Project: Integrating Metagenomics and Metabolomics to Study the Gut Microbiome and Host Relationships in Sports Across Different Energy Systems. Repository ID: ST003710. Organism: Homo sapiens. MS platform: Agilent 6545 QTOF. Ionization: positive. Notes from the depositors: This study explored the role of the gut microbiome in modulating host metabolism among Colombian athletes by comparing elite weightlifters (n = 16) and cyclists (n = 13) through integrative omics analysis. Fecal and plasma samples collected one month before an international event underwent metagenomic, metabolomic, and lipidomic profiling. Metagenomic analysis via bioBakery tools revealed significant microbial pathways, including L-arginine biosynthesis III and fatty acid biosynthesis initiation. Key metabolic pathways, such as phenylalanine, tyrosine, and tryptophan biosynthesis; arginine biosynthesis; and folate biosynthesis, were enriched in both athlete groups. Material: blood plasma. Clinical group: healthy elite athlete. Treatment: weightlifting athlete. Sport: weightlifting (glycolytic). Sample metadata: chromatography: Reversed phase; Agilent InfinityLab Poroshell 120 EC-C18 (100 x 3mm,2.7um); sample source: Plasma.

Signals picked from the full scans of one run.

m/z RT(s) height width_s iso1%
67.998 32 3.8e4 4 -
58.998 32 1.7e4 5 -
68.982 33 3.6e4 3 -
604.790 33 3.0e4 3 -
86.993 33 2.3e4 3 -
572.835 33 1.7e4 4 -
226.951 34 4.3e4 3 -
90.977 34 2.5e4 3 -
191.077 34 1.4e4 3 -
96.922 35 2.4e4 4 -
216.922 35 2.0e4 4 -
98.919 35 1.1e4 3 -
112.896 36 5.7e4 4 -
140.068 36 4.6e4 3 -
403.008 36 3.3e4 4 -
114.893 36 2.7e4 4 -
418.981 36 2.3e4 4 -
191.040 36 1.2e4 4 -
80.948 36 1.2e4 4 -
205.068 37 2.3e5 4 7
367.121 37 9.8e4 4 14
359.044 37 8.4e4 3 13
104.107 37 6.0e4 4 -
381.025 37 4.9e4 4 -
375.018 37 3.9e4 4 -
383.095 37 2.7e4 4 -
203.052 37 1.2e4 4 -
390.991 37 8.1e3 3 -
315.081 38 9.8e5 6 12
162.113 38 2.4e5 4 7
337.062 38 2.2e5 4 11
118.086 38 1.9e5 4 -
353.036 38 6.3e4 4 11
144.102 38 4.7e4 3 -
331.053 38 4.5e4 5 10
651.135 38 4.5e4 3 23
103.039 38 2.7e4 4 -
102.091 38 2.6e4 4 -
182.043 38 2.0e4 5 7
667.108 38 1.6e4 3 -
257.075 38 1.4e4 5 12
629.153 39 5.9e4 4 24
204.123 39 5.4e4 4 -
645.127 39 1.6e4 4 20
229.155 39 1.4e4 5 13
943.225 39 1.2e4 4 -
169.036 39 9.5e3 3 -
247.093 40 1.1e5 10 10
116.071 40 2.0e4 7 7
952.173 40 1.8e4 6 44
101.047 40 1.7e4 9 -
56.050 40 1.5e4 11 -
623.136 40 1.5e4 6 25
136.076 40 1.2e4 4 -
660.082 40 1.1e4 6 36
974.154 40 1.0e4 4 45
160.061 41 1.2e6 12 10
132.066 41 7.0e5 10 6
293.099 41 6.4e5 10 12
114.055 41 3.0e5 10 6
86.060 41 5.7e4 10 5
102.055 41 4.3e4 11 7
74.060 41 1.6e4 9 -
930.191 42 5.4e4 8 38
638.100 42 2.7e4 10 -
317.056 44 1.2e4 28 18
639.104 45 1.1e4 12 -
169.035 48 6.8e4 4 -
204.123 48 4.7e4 4 11
346.010 48 2.5e4 13 37
302.020 48 1.8e4 23 17
126.030 48 1.4e4 4 -
141.041 48 1.2e4 3 -
142.086 48 9.2e3 4 -
133.007 48 9.1e3 4 -
114.997 48 8.4e3 4 -
136.076 50 1.6e5 4 8
123.044 50 1.1e5 4 6
119.049 50 8.0e4 4 10
147.044 50 2.3e4 4 -
77.039 50 2.1e4 4 -
165.054 50 2.0e4 4 -
95.049 50 1.7e4 4 -
121.064 50 1.4e4 4 13
118.065 50 1.0e4 4 -
182.081 50 9.0e3 4 -
107.049 50 8.2e3 5 -
136.039 54 1.5e4 5 -
154.050 54 1.0e4 5 -
153.066 55 3.6e4 5 13
276.145 55 8.3e3 5 -
116.071 56 1.3e4 6 -
321.129 56 1.2e4 5 14
148.039 57 9.4e3 5 15
229.155 58 2.1e4 7 16
218.139 60 1.4e4 6 15
365.119 60 1.0e4 8 -
100.076 81 1.5e5 5 7
103.054 82 2.8e5 6 9
77.039 82 7.0e4 5 6
118.065 82 9.7e3 7 -
105.045 82 9.3e3 6 11
131.049 82 8.6e3 6 -
120.081 83 6.7e5 6 10
107.049 83 2.6e4 6 8
166.086 83 2.0e4 6 14
95.049 83 1.2e4 6 12
119.073 83 1.1e4 6 -
160.085 87 8.1e3 16 -
78.997 92 1.2e4 365 -
72.937 94 2.6e4 515 5
181.072 101 1.2e4 7 11
126.091 120 1.3e4 7 13
90.948 126 9.9e3 64 -
923.013 135 2.1e4 460 -
188.071 148 4.7e5 5 12
146.060 148 2.4e5 5 12
118.065 148 1.9e5 5 9
144.081 148 1.7e5 5 12
132.081 148 7.5e4 5 11
143.073 148 6.5e4 5 -
159.092 148 5.9e4 5 13
205.098 148 5.7e4 5 12
170.060 148 5.3e4 5 14
142.065 148 4.4e4 5 -
117.057 148 4.4e4 5 -
115.054 148 4.2e4 5 16
130.065 148 3.9e4 5 13
118.086 148 2.4e4 8 8
117.070 148 1.9e4 5 -
160.076 148 1.2e4 5 10
188.071 177 9.4e4 4 11
146.060 177 3.0e4 4 13
118.065 177 1.9e4 4 12
144.081 177 1.8e4 4 15
247.144 177 1.2e4 4 14
922.010 188 1.0e5 557 -
246.170 193 1.5e4 4 14
105.033 194 8.6e3 4 -
585.375 195 1.1e4 9 35
130.050 200 1.1e4 4 -
319.166 245 1.8e4 4 26
260.186 267 8.5e3 4 -
453.344 269 1.1e4 5 27
304.212 275 9.9e3 4 -
99.948 277 1.3e4 421 -
130.065 316 4.0e4 4 14
98.984 317 2.8e4 13 -
286.202 327 2.6e4 4 14
585.271 332 6.4e4 4 38
286.202 335 8.1e3 4 -
310.202 377 1.1e4 4 17
363.216 378 4.8e4 4 21
288.217 380 2.9e4 4 24
314.233 435 3.5e4 4 19
314.233 450 1.2e4 4 -
181.086 452 2.2e4 4 -
948.226 452 1.3e4 11 -
948.369 452 1.1e4 9 -
829.698 453 1.6e4 10 5
829.823 453 1.3e4 14 -
737.735 453 1.3e4 10 -
737.623 453 1.1e4 9 -
737.512 453 8.6e3 9 104
829.949 454 1.2e4 10 -
829.573 454 1.1e4 10 96
948.081 454 1.1e4 10 7
585.271 455 2.1e5 5 34
328.248 467 9.2e3 5 19
316.249 471 6.7e4 4 22
158.154 481 4.0e4 5 12
102.092 481 1.1e4 5 6
512.335 493 1.8e4 7 29
240.232 512 2.9e4 4 17
343.295 512 1.7e4 4 29
985.948 515 8.5e3 7 130
1093.307 516 9.4e3 8 -
1093.182 516 8.4e3 8 -
979.724 518 4.4e4 8 5
980.058 518 3.3e4 8 4
979.613 518 3.1e4 8 130
980.391 518 9.4e3 8 -
881.853 518 8.5e3 7 -
882.052 518 8.1e3 8 -
979.502 519 2.0e4 8 230
881.955 519 9.5e3 8 -
979.389 519 8.8e3 6 69
965.272 519 8.1e3 8 182
1086.180 520 4.2e4 8 -
1086.055 520 4.1e4 9 -
1085.930 520 2.9e4 9 115
1085.804 520 2.0e4 8 202
965.495 520 1.4e4 8 -
965.385 520 1.0e4 7 143
1085.680 520 8.1e3 8 -
1086.555 521 2.3e4 9 -
1086.681 521 1.6e4 8 -
965.829 521 1.0e4 9 -
288.291 522 1.7e5 4 19
149.023 528 7.8e4 5 12
